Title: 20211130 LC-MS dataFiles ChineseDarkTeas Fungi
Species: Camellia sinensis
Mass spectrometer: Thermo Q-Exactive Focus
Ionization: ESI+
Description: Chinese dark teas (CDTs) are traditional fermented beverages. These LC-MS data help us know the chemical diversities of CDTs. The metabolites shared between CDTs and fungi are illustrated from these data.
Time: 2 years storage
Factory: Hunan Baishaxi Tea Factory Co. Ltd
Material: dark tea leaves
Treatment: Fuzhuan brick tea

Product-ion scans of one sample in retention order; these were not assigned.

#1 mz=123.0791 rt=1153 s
strong (>30%): 82.0527
medium (5-30%): 123.0798

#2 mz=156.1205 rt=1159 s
strong (>30%): 105.0732 77.0419 133.1045
medium (5-30%): 128.0892 93.0369 59.0315 87.0625 156.1208
weak (<5%): 115.0946 62.9901 75.0262 81.0004 139.0744 98.0478

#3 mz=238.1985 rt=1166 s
strong (>30%): 133.1045 91.0576 215.1827
medium (5-30%): 77.0419 238.1987 93.0368 73.0470 156.1206 59.0315 61.0108 75.0263 79.0212 115.0938 151.1151 114.0733
weak (<5%): 105.0728 62.9899

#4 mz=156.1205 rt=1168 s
strong (>30%): 105.0732 77.0419
medium (5-30%): 133.1046 128.0894 93.0369 87.0626
weak (<5%): 115.0943 156.1213 98.0476 59.0314 62.9901 81.0005 139.0743 121.0682 75.0264 110.0713 100.0579

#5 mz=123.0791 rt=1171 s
strong (>30%): 82.0527
medium (5-30%): 123.0802

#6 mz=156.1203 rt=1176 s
strong (>30%): 105.0732 77.0419
medium (5-30%): 133.1046 59.0315 98.0475 87.0625
weak (<5%): 93.0368 75.0262 139.0743 110.0715 62.9902

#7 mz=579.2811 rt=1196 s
strong (>30%): 579.2818 353.2658
medium (5-30%): 479.3700 107.8676

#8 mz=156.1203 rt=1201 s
strong (>30%): 105.0732 77.0419
medium (5-30%): 133.1045 93.0367 128.0893 98.0477 139.0740 59.0315 87.0624 62.9902
weak (<5%): 81.0005 156.1204 75.0263 115.0945 110.0714 100.0577 121.0681

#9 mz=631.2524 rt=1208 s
strong (>30%): 631.2535
medium (5-30%): 537.2308 613.2391 555.2365 587.2654 581.2155
weak (<5%): 511.2538 508.8864 363.0201 170.1435 310.7436 52.0413 55.9748

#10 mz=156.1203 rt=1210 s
strong (>30%): 105.0732 77.0419
medium (5-30%): 133.1045 93.0368 128.0892 98.0476 59.0315 87.0626 62.9900
weak (<5%): 115.0942 139.0744 156.1219 81.0004 100.0578 75.0262 121.0681 79.0211

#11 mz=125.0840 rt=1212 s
strong (>30%): 84.0445 125.0825 70.0655
medium (5-30%): 82.0652 97.0763

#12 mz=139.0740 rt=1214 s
strong (>30%): 98.0478
medium (5-30%): 57.0215 124.0720 56.0498

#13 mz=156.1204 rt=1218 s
strong (>30%): 105.0732 77.0418
medium (5-30%): 133.1046 59.0315 98.0478 87.0627 139.0740 93.0372
weak (<5%): 75.0262 69.0451 56.9383

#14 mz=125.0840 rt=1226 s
strong (>30%): 84.0446 125.0828
medium (5-30%): 97.0761 70.0652

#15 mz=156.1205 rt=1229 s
strong (>30%): 105.0733 77.0419
medium (5-30%): 133.1045 128.0893 93.0369 98.0476 139.0741 59.0315 62.9900
weak (<5%): 110.0713 87.0626 115.0944 156.1205 100.0576 81.0004 69.0449

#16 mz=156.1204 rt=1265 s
strong (>30%): 105.0732 77.0419
medium (5-30%): 133.1045 93.0370 128.0891 87.0626 115.0940 59.0313 98.0477
weak (<5%): 62.9901 81.0004 100.0578 156.1203 75.0262 139.0742

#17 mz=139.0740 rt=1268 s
strong (>30%): 98.0477
medium (5-30%): 57.0213 139.0745
weak (<5%): 58.0290

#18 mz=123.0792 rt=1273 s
strong (>30%): 82.0527
medium (5-30%): 99.1198
weak (<5%): 51.9214

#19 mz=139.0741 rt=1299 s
strong (>30%): 98.0476 57.0215
medium (5-30%): 58.0291 139.0746
weak (<5%): 113.8899

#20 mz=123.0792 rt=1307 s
strong (>30%): 82.0527
medium (5-30%): 123.0798
weak (<5%): 56.0373 64.9834

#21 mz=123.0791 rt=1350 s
strong (>30%): 82.0527
medium (5-30%): 123.0805
weak (<5%): 93.1265 119.9372 80.0145 52.9076

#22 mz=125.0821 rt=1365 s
strong (>30%): 125.0822 84.0446
medium (5-30%): 60.9580 102.0219 81.0145 120.0324
weak (<5%): 72.0093

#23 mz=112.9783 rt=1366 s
strong (>30%): 90.0009 99.0061
medium (5-30%): 71.9520 80.9958 108.0116
weak (<5%): 61.9280

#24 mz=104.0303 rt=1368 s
strong (>30%): 60.9580 81.0144
medium (5-30%): 90.0196 72.0092

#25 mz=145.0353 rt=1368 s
strong (>30%): 122.0194 121.9663 62.9294
medium (5-30%): 81.0144 97.0078 78.9972 103.9556 60.9868 90.0197
weak (<5%): 60.9580 145.0355 104.0086 99.0038 80.9929 80.9399 72.0093

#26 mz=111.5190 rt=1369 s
strong (>30%): 88.0044 89.0020 98.0074 97.0097
medium (5-30%): 100.0114 67.9900
weak (<5%): 75.9355 59.9306 108.0685

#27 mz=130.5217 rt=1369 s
strong (>30%): 87.0041 85.0070 126.9721 113.9638
medium (5-30%): 67.9351 77.9987 76.0015 108.0228 94.0123 96.0093
weak (<5%): 66.9962 128.9514 68.9936 68.9430 72.9373 85.9456 90.9477 118.9434 51.9404 74.9979

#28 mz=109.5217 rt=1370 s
strong (>30%): 74.9978 87.0040 65.9924
medium (5-30%): 98.0137 71.9405 84.0030 77.9990 89.0085
weak (<5%): 96.0096 89.9086 52.9383 61.0379

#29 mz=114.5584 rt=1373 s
strong (>30%): 71.0293
medium (5-30%): 80.0345 62.0240
weak (<5%): 100.0245 53.0187

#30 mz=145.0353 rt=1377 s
strong (>30%): 122.0194
medium (5-30%): 121.9663 62.9294 97.0079 78.9972 60.9868 99.0035 104.0088
weak (<5%): 80.9927 145.0356 81.0145 90.0199 103.9557
